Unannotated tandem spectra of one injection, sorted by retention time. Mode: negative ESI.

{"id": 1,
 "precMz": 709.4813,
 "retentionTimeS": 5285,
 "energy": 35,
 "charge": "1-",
 "peakList": {"279.2169": 100,"280.3253": 33,"447.2780": 11,"448.3947": 3,"666.2484": 2}}

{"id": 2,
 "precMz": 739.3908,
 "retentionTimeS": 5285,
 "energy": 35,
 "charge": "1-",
 "peakList": {"249.2227": 5,"308.2699": 2,"411.0711": 2,"431.9782": 3,"443.4113": 4,"461.2670": 8,"631.1697": 5,"653.0618": 3,"693.3172": 100,"694.9877": 3,"720.5087": 2}}

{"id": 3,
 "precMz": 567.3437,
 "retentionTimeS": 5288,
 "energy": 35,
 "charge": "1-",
 "peakList": {"506.7939": 11,"507.3976": 100,"549.4532": 4}}

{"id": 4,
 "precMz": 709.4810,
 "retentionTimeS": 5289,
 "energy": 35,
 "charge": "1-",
 "peakList": {"279.2886": 100,"447.2398": 11,"448.3364": 8}}

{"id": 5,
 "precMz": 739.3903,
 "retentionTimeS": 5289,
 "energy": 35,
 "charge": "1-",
 "peakList": {"249.2751": 10,"443.3782": 2,"461.3708": 11,"485.3833": 2,"692.8075": 14,"693.4258": 100,"695.0403": 2,"721.4373": 4}}

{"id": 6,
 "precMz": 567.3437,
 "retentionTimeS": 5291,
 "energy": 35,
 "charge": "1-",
 "peakList": {"507.2826": 100,"549.5581": 3}}

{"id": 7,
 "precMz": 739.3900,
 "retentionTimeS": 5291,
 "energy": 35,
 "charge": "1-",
 "peakList": {"249.2841": 11,"443.2623": 4,"461.2020": 10,"631.0096": 2,"693.3472": 100,"695.1039": 5}}

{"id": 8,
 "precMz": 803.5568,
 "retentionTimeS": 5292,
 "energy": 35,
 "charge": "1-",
 "peakList": {"533.4221": 2,"743.5222": 100,"757.2715": 4}}

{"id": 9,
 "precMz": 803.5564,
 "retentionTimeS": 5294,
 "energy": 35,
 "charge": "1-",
 "peakList": {"353.4219": 2,"743.3931": 100}}

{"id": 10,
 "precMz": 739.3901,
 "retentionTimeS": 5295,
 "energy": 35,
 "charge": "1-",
 "peakList": {"279.2268": 11,"461.1902": 5,"467.2862": 3,"523.4332": 5,"622.3220": 4,"629.9717": 3,"665.5485": 4,"680.1113": 2,"693.8430": 30,"694.4855": 100,"696.1727": 5,"702.1326": 4,"716.8152": 6,"722.0219": 3}}

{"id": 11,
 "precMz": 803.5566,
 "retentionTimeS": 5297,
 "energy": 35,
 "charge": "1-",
 "peakList": {"279.2126": 3,"743.4784": 100,"759.3492": 3}}

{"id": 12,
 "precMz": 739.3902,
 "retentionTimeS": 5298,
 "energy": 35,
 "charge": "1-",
 "peakList": {"250.2987": 3,"281.3470": 8,"425.1681": 5,"460.9107": 6,"461.6926": 4,"477.0366": 5,"505.7422": 5,"607.5628": 3,"634.5829": 3,"693.5012": 11,"694.2884": 100,"694.9387": 2,"695.9510": 9,"725.1384": 5}}

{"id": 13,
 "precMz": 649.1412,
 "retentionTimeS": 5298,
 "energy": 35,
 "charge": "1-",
 "peakList": {"269.7629": 2,"314.8490": 2,"547.2751": 3,"566.1271": 3,"577.6733": 4,"591.6518": 5,"603.9697": 3,"605.2941": 11,"606.1642": 100,"613.9002": 7,"619.7902": 3,"628.3136": 3,"631.6492": 16,"642.3117": 2}}

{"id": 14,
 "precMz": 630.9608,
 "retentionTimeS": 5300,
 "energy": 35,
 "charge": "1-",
 "peakList": {"279.2359": 22,"281.0362": 100,"318.8725": 20,"331.1846": 81,"381.1127": 57,"431.0450": 41,"481.0858": 19,"563.0314": 42,"585.0082": 71,"586.8555": 23,"598.1716": 19,"611.1688": 28,"612.2304": 34,"612.9613": 28}}

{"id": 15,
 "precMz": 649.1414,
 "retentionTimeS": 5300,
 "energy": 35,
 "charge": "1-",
 "peakList": {"333.2302": 2,"407.3624": 5,"433.1632": 6,"545.7174": 4,"560.3933": 3,"585.1616": 4,"585.7949": 2,"588.7499": 4,"603.7573": 11,"606.1849": 100,"607.9930": 3,"631.2973": 16}}

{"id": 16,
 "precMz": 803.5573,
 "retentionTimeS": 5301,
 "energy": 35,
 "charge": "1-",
 "peakList": {"270.9789": 2,"279.2186": 4,"324.3878": 3,"393.2054": 2,"474.3193": 3,"708.3188": 2,"712.4133": 3,"743.6533": 13,"744.5200": 100,"757.8943": 14,"758.5517": 57,"785.8386": 6}}

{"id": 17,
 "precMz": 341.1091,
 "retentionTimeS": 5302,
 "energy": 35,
 "peakList": {"113.0093": 10,"118.9119": 12,"143.0591": 24,"160.8563": 22,"178.9664": 100,"182.9991": 17,"184.0813": 28,"295.0092": 20,"297.0538": 49,"299.3064": 17,"313.3446": 12,"322.2336": 15,"323.3670": 71,"325.3188": 48}}

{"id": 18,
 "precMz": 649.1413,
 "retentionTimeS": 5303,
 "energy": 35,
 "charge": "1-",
 "peakList": {"605.2604": 100,"631.1294": 7}}

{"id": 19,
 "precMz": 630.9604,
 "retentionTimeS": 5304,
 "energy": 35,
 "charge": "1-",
 "peakList": {"218.9278": 30,"269.2282": 31,"281.1555": 96,"318.9796": 42,"331.1045": 85,"380.9124": 64,"400.2878": 30,"514.9052": 20,"527.0788": 24,"547.3734": 24,"563.1087": 100,"572.5668": 18,"585.4491": 57,"612.8862": 33}}

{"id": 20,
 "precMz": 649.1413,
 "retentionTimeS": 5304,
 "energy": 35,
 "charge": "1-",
 "peakList": {"317.2610": 4,"469.4117": 6,"503.4330": 4,"559.0749": 4,"566.3071": 5,"569.7017": 7,"587.4450": 7,"605.3329": 26,"606.3002": 100,"614.9396": 5,"617.2209": 5,"628.0376": 5,"631.2983": 20,"632.4634": 19}}

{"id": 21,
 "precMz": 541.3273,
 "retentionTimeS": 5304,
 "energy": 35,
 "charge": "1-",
 "peakList": {"455.1316": 3,"481.2626": 100,"523.2214": 10}}

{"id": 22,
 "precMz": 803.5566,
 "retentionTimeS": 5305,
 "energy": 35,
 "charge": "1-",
 "peakList": {"455.0979": 4,"472.2273": 3,"563.8990": 2,"643.7112": 5,"718.3279": 2,"722.2003": 3,"743.7375": 12,"744.4256": 100,"758.4142": 40,"760.6476": 4,"775.8915": 2}}

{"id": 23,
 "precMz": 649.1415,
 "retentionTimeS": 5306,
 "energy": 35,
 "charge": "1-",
 "peakList": {"587.6223": 2,"605.2765": 100,"630.7277": 2,"631.5923": 2}}

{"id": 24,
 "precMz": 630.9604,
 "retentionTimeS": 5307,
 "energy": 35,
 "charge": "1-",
 "peakList": {"280.8661": 56,"282.0872": 11,"319.0226": 31,"330.9990": 72,"368.9984": 33,"381.0558": 100,"431.1087": 54,"461.2887": 11,"563.2135": 49,"571.5306": 20,"584.9161": 34,"608.8448": 33,"611.2794": 44,"612.1418": 24}}

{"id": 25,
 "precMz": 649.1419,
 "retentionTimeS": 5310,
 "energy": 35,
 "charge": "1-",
 "peakList": {"546.0032": 2,"547.9575": 3,"554.4748": 2,"588.4968": 2,"594.6335": 3,"604.6302": 5,"605.3090": 100,"612.9359": 2,"629.2813": 3}}

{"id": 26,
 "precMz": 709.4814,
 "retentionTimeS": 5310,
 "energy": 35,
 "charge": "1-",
 "peakList": {"279.2445": 100,"280.2965": 36,"447.2450": 13,"448.3385": 4}}

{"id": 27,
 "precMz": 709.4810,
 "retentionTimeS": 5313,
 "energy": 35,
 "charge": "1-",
 "peakList": {"279.2568": 100,"280.3253": 38,"447.2166": 12,"448.3260": 4}}

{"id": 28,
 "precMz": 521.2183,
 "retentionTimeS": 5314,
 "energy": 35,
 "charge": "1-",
 "peakList": {"176.0197": 18,"191.1252": 45,"209.0464": 24,"235.1868": 100,"270.2748": 17,"284.3232": 37,"285.2332": 63,"433.2828": 64,"475.2507": 12,"476.6896": 19,"477.4334": 36,"502.4744": 31,"503.3452": 52,"504.3957": 16}}

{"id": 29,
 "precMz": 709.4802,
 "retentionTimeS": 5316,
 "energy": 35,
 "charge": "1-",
 "peakList": {"279.2503": 100,"280.2322": 27,"429.2269": 2,"447.2462": 10,"448.1817": 5}}

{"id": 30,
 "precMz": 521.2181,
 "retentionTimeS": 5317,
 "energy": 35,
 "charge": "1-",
 "peakList": {"176.0713": 18,"191.1065": 53,"209.1796": 22,"235.0715": 100,"270.2317": 20,"284.0190": 28,"285.2118": 82,"311.2678": 12,"433.2597": 46,"476.4041": 10,"477.2386": 25,"502.4156": 24,"503.3710": 21,"504.3577": 11}}

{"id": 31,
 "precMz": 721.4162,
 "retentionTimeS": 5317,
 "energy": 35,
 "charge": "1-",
 "peakList": {"291.3167": 16,"373.4166": 2,"447.3715": 4,"467.4805": 10,"483.2501": 7,"484.3034": 5,"485.3679": 8,"509.4003": 6,"609.2543": 4,"675.5112": 3,"703.4506": 100}}

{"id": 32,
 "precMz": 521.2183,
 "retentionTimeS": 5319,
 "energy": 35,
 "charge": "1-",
 "peakList": {"176.1669": 14,"191.1216": 36,"209.0645": 18,"235.0414": 100,"270.1666": 16,"284.2266": 32,"285.2222": 90,"311.0566": 16,"433.2580": 36,"476.5731": 19,"477.4515": 18,"502.4493": 43,"503.4529": 23,"504.3943": 13}}

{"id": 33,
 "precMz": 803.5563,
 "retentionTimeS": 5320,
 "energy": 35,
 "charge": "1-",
 "peakList": {"279.2394": 2,"743.4612": 100,"757.2840": 2,"785.4038": 3}}

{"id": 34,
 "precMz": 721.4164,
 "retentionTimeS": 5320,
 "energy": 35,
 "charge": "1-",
 "peakList": {"291.2726": 8,"309.9543": 2,"483.4371": 10,"484.3766": 6,"485.4565": 8,"509.3255": 2,"527.4465": 2,"583.4589": 3,"593.4042": 2,"605.5081": 2,"608.6970": 3,"666.0170": 3,"677.2682": 9,"703.4162": 100}}

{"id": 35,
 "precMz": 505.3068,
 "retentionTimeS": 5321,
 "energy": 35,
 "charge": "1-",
 "peakList": {"307.3037": 100}}

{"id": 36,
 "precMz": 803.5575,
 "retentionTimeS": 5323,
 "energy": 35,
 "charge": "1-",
 "peakList": {"553.3975": 3,"743.4304": 100,"759.3311": 3}}

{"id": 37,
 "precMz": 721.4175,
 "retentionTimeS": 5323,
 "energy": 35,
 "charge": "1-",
 "peakList": {"211.2148": 3,"291.2380": 12,"467.4172": 9,"483.3696": 6,"484.3273": 10,"485.3023": 10,"527.2507": 3,"609.4097": 3,"661.6481": 2,"675.2457": 2,"677.2585": 6,"693.4128": 3,"702.8266": 10,"703.4363": 100}}

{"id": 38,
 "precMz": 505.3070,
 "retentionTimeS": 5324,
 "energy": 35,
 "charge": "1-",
 "peakList": {"307.3705": 100,"487.3608": 3}}

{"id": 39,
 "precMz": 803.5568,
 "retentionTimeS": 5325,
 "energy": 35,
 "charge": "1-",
 "peakList": {"279.2062": 4,"743.4275": 100}}

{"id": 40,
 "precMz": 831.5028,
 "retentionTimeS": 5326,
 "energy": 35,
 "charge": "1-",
 "peakList": {"241.0579": 33,"255.2077": 27,"277.2308": 23,"297.0539": 8,"391.1663": 40,"553.2565": 100,"571.4724": 23,"575.4604": 37,"630.9966": 23,"632.2953": 8,"751.6213": 11,"771.4947": 47,"791.0714": 8,"813.1385": 18}}

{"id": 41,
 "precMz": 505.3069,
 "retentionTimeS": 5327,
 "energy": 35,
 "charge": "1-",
 "peakList": {"307.3138": 100,"461.0963": 4}}

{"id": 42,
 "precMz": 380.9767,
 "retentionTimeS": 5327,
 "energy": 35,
 "peakList": {"118.9971": 15,"169.0497": 57,"183.1467": 15,"231.1931": 24,"253.8621": 11,"295.1573": 20,"309.1809": 13,"313.0850": 11,"321.1354": 11,"335.3564": 33,"337.4163": 57,"344.2825": 13,"345.2966": 16,"362.8554": 100}}

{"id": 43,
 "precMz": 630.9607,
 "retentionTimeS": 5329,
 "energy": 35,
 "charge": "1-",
 "peakList": {"280.9082": 62,"381.1094": 80,"430.9084": 40,"481.0571": 18,"514.3275": 24,"547.1625": 11,"557.6448": 17,"563.2411": 100,"564.8224": 11,"584.0652": 27,"585.0749": 22,"587.5254": 37,"613.5975": 26,"622.2349": 21}}

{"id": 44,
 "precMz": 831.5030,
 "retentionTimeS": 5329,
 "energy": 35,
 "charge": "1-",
 "peakList": {"241.0779": 16,"255.2765": 50,"277.2961": 22,"296.9543": 13,"315.2575": 8,"381.0198": 6,"391.2924": 44,"413.4415": 7,"553.4026": 100,"571.2684": 44,"575.2435": 19,"605.0455": 7,"771.4448": 37,"787.2738": 8}}

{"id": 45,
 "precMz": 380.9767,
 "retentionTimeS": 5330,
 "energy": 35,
 "peakList": {"169.0262": 50,"230.8955": 22,"254.2427": 25,"313.2086": 23,"321.2502": 37,"336.9297": 100,"337.7096": 23,"345.1346": 33,"347.3126": 27,"348.2714": 29,"349.0844": 27,"353.6682": 32,"362.4020": 41,"364.9056": 30}}

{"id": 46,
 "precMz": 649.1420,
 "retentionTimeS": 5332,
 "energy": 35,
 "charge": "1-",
 "peakList": {"213.2234": 4,"563.8916": 5,"571.0131": 3,"587.6901": 2,"589.2255": 2,"603.0041": 5,"604.0959": 3,"605.1877": 100,"605.7916": 3,"630.3564": 3,"631.4031": 14}}

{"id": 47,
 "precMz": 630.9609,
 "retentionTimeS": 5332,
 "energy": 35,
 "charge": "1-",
 "peakList": {"218.9647": 15,"230.8316": 16,"268.7270": 15,"280.9507": 44,"319.0357": 24,"330.9639": 41,"381.0453": 39,"431.0144": 56,"481.3603": 26,"542.7784": 19,"563.2943": 100,"586.5062": 17,"612.2573": 15,"612.8917": 18}}

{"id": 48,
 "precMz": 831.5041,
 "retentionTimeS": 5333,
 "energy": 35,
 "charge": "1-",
 "peakList": {"241.0595": 20,"255.2473": 54,"277.1893": 34,"297.0354": 13,"391.2579": 64,"553.3885": 100,"571.0317": 13,"571.7300": 10,"575.4553": 13,"769.8990": 8,"770.5919": 11,"771.4608": 36,"785.6643": 10,"813.1508": 9}}

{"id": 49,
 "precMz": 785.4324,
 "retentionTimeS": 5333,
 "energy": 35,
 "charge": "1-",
 "peakList": {"309.2863": 11,"454.3105": 100,"455.1960": 62,"615.3640": 13,"667.2493": 13,"700.9518": 15,"707.6041": 18,"720.3317": 12,"739.0701": 32,"741.0466": 11,"747.1473": 11,"749.4169": 24,"751.4402": 13,"767.2744": 21}}

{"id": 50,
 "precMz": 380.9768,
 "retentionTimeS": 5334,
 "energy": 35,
 "peakList": {"118.8942": 8,"169.0120": 17,"231.1266": 13,"240.9677": 7,"252.1280": 8,"259.1789": 10,"295.2741": 11,"312.8128": 10,"319.1650": 25,"320.3522": 7,"333.3199": 13,"337.4109": 100,"341.3561": 8,"365.3312": 10}}

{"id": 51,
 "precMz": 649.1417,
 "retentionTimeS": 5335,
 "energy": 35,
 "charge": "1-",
 "peakList": {"517.2270": 2,"588.6983": 3,"589.3549": 3,"605.2512": 100,"612.3080": 2,"631.3004": 7}}

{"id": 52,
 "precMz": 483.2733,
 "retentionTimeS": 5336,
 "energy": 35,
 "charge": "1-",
 "peakList": {"153.0316": 4,"227.0085": 4,"255.2233": 100,"391.2386": 4,"465.2348": 3}}

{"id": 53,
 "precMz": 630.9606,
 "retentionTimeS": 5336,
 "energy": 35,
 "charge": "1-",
 "peakList": {"255.2707": 15,"281.1095": 100,"319.0837": 18,"331.1706": 67,"369.1542": 45,"373.0731": 16,"381.1097": 64,"396.3354": 25,"430.9378": 44,"563.2635": 52,"585.2627": 36,"587.3115": 32,"612.2083": 25,"613.3071": 31}}

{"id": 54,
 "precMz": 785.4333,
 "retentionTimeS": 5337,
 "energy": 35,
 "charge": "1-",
 "peakList": {"299.1379": 7,"314.3838": 9,"348.3154": 12,"454.4457": 100,"455.3690": 26,"543.3217": 8,"609.2327": 12,"623.6274": 11,"653.1931": 13,"698.7701": 10,"707.1691": 18,"725.2409": 18,"738.5101": 9,"739.6887": 19}}

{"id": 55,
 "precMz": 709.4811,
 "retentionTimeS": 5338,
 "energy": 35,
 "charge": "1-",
 "peakList": {"279.2236": 100,"280.3212": 28,"447.2039": 12,"448.3237": 4}}

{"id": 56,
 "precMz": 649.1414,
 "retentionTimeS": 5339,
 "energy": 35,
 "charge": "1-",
 "peakList": {"564.0550": 3,"577.4563": 5,"603.3527": 3,"605.1984": 100,"627.6586": 2,"629.0660": 3,"631.2567": 6,"631.8657": 3}}

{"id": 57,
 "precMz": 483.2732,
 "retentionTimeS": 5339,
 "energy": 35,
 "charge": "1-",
 "peakList": {"153.0100": 4,"226.9491": 6,"255.2887": 100,"465.3710": 4}}

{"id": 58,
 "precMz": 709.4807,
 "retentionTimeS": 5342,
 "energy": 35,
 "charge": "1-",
 "peakList": {"279.3165": 100,"280.2191": 23,"447.3811": 7,"448.3291": 4}}

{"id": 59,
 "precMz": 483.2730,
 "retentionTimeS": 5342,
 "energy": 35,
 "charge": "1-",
 "peakList": {"153.0098": 3,"227.0189": 5,"255.2522": 100,"391.2645": 2,"465.2879": 3}}

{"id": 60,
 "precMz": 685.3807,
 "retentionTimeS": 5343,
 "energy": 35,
 "peakList": {"249.2074": 6,"255.2761": 39,"279.3331": 100,"423.2926": 10,"638.9899": 18}}

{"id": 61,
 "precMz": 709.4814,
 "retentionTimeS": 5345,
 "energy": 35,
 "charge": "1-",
 "peakList": {"279.2578": 100,"280.2568": 33,"447.3345": 11,"448.2783": 5}}

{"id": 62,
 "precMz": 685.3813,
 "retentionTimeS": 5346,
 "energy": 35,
 "peakList": {"255.2309": 31,"279.2844": 100,"407.0085": 4,"423.3769": 14,"485.0568": 3,"639.1363": 24}}

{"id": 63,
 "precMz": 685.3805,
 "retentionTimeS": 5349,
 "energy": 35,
 "peakList": {"249.2052": 17,"279.2767": 100,"407.2076": 3,"423.3717": 10,"485.1711": 4,"638.5370": 3,"639.2318": 41}}

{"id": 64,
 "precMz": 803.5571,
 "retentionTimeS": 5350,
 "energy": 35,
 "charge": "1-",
 "peakList": {"742.9235": 21,"743.5481": 100,"785.2337": 3}}

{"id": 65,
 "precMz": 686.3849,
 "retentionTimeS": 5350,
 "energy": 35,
 "peakList": {"255.3063": 35,"279.2552": 100,"423.4138": 15,"447.2591": 2,"639.2733": 4,"640.0681": 8}}

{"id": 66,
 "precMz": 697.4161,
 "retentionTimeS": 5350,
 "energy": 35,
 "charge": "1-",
 "peakList": {"250.0266": 33,"325.1075": 26,"443.4362": 56,"463.1873": 34,"553.2363": 28,"624.0612": 21,"635.8781": 23,"637.2886": 51,"638.3079": 37,"651.1968": 44,"661.8189": 41,"678.7114": 33,"679.4414": 100,"680.3740": 44}}

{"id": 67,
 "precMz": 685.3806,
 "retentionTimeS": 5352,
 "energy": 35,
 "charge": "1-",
 "peakList": {"249.2175": 4,"255.2957": 30,"256.2826": 4,"279.2349": 100,"280.2903": 15,"423.2781": 11,"424.1514": 3,"447.2125": 3,"639.3660": 5,"640.2056": 12,"667.8569": 3}}

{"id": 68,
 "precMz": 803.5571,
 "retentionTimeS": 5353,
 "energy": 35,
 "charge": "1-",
 "peakList": {"585.1007": 2,"743.4360": 100,"784.9713": 3}}

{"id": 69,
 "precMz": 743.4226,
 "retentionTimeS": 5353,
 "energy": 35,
 "peakList": {"255.1322": 10,"277.1678": 10,"279.3056": 15,"413.4515": 2,"415.1920": 2,"483.3247": 5,"507.3375": 100}}

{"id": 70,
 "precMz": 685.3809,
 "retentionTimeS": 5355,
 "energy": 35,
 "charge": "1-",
 "peakList": {"249.1497": 4,"250.3109": 3,"255.2185": 34,"279.3000": 100,"423.2717": 16,"424.3321": 3,"639.0263": 7,"640.1894": 14}}

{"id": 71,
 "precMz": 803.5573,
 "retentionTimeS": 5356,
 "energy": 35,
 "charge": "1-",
 "peakList": {"279.2592": 3,"743.5082": 100}}

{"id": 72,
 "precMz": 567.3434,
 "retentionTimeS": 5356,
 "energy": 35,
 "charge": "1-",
 "peakList": {"507.3100": 100,"549.6428": 3}}

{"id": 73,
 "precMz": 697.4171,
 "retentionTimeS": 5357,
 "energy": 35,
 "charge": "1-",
 "peakList": {"279.1824": 29,"387.4699": 7,"416.3042": 15,"433.0595": 9,"441.3865": 7,"445.3135": 12,"453.7119": 8,"455.3472": 19,"569.1944": 7,"595.2175": 9,"637.4918": 13,"653.3267": 10,"678.7537": 100,"679.5873": 21}}

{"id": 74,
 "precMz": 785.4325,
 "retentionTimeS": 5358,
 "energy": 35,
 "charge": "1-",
 "peakList": {"394.3176": 29,"412.0792": 21,"433.1957": 23,"439.3475": 16,"454.3389": 100,"455.2146": 96,"576.8673": 22,"608.9653": 32,"707.4603": 55,"724.3356": 18,"738.9283": 20,"741.2823": 52,"744.6934": 17,"749.5656": 78}}

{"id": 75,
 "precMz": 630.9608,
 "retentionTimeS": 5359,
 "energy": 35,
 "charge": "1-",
 "peakList": {"311.2850": 24,"331.0507": 59,"381.1250": 68,"402.0929": 30,"480.9716": 28,"563.1091": 52,"569.2308": 45,"571.0966": 24,"584.5506": 100,"585.3746": 44,"586.2227": 26,"594.2922": 27,"612.5121": 65,"613.4411": 33}}

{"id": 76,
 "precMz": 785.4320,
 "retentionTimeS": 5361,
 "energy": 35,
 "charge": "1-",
 "peakList": {"350.9861": 24,"454.1620": 100,"455.3409": 98,"457.2454": 46,"697.4726": 17,"699.5473": 37,"701.4873": 23,"707.3409": 98,"708.2631": 20,"711.4589": 22,"740.6999": 32,"749.3220": 80,"751.6672": 26,"766.9825": 17}}

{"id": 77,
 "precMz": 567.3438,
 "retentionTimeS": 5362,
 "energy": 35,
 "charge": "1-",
 "peakList": {"506.7595": 6,"507.3651": 100}}

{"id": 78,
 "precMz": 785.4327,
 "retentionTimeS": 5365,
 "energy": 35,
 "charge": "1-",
 "peakList": {"282.8753": 10,"298.9514": 15,"454.2711": 100,"455.3794": 54,"498.4654": 12,"609.2422": 10,"669.3829": 11,"707.3295": 44,"749.1955": 16,"749.9127": 10,"753.6226": 10,"758.2092": 13,"766.0876": 11,"768.0526": 17}}

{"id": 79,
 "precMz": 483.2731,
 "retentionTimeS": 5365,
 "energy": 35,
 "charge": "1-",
 "peakList": {"152.9252": 5,"227.1487": 4,"255.2210": 100,"391.1913": 3}}

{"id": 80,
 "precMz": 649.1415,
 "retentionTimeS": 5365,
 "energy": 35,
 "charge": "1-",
 "peakList": {"529.3186": 2,"603.7415": 5,"605.1978": 100,"607.3807": 2,"631.4660": 3}}

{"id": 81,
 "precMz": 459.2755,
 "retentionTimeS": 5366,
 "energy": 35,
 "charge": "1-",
 "peakList": {"145.0695": 100,"163.0480": 5,"205.0377": 4,"257.0185": 2,"295.3580": 2,"313.3639": 14,"399.4040": 3,"441.3070": 7,"443.3072": 6}}

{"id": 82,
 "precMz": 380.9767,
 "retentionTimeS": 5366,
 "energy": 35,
 "peakList": {"119.0898": 54,"122.8947": 12,"168.9572": 31,"212.8295": 16,"231.0721": 63,"246.0663": 14,"281.1051": 27,"295.0314": 12,"307.3585": 11,"335.1904": 25,"337.3955": 70,"362.3618": 100,"363.3404": 84,"365.4345": 21}}

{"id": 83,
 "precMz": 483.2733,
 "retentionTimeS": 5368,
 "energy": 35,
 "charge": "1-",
 "peakList": {"153.0151": 5,"227.0238": 5,"255.3011": 100,"391.3594": 4,"465.3463": 2}}

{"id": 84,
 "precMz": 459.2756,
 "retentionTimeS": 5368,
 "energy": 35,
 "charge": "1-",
 "peakList": {"144.9422": 100,"163.0615": 3,"223.2000": 3,"313.3269": 15,"415.3980": 4,"441.0338": 7}}

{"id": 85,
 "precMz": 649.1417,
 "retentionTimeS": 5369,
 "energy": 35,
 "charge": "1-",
 "peakList": {"498.0200": 2,"563.4549": 3,"569.2696": 3,"583.2327": 2,"585.2720": 3,"587.5989": 2,"589.2675": 3,"605.3023": 100,"630.3389": 2}}

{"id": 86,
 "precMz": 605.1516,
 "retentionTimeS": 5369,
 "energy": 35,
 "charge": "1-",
 "peakList": {"269.0257": 93,"270.1338": 93,"292.3231": 3,"310.8656": 5,"312.1496": 5,"414.2684": 2,"432.2264": 3,"444.1732": 4,"456.2277": 3,"473.1221": 7,"474.2070": 45,"546.1701": 44,"563.0327": 9,"564.2845": 100}}

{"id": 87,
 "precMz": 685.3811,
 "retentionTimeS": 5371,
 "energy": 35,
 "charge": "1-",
 "peakList": {"249.1919": 13,"253.2617": 3,"255.2240": 28,"279.2213": 100,"405.2060": 7,"407.1176": 3,"423.3396": 19,"424.2664": 5,"485.2040": 4,"638.9807": 56,"666.9249": 2}}

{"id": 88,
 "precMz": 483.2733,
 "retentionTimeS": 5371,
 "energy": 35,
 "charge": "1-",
 "peakList": {"152.9550": 7,"227.0898": 3,"255.2184": 100,"391.2231": 3,"465.3013": 5}}

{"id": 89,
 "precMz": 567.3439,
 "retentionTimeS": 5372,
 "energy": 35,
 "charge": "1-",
 "peakList": {"507.2665": 50,"508.3524": 100,"549.6703": 2}}

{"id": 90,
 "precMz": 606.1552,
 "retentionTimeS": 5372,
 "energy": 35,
 "peakList": {"269.1606": 98,"270.1801": 84,"310.9400": 3,"432.4523": 3,"444.2457": 12,"456.3069": 6,"473.1754": 6,"474.1035": 53,"545.2021": 6,"546.2950": 36,"562.9921": 7,"564.1207": 100,"564.7294": 7,"587.9485": 6}}

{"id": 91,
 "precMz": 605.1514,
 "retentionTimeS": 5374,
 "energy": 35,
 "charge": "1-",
 "peakList": {"269.1468": 100,"311.1186": 3,"443.2820": 4,"473.1533": 29,"545.2081": 27,"563.2254": 54}}

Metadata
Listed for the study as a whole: Petroselinum crispum, blank sample
MS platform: LTQ-FT (Thermo Fisher Scientific)
This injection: organism: Petroselinum crispum; treatment: greenhouse grown, 15N labeled; tissue: shoot; cultivar: Paramount
Dataset: LC-MS analysis of parsley
Repository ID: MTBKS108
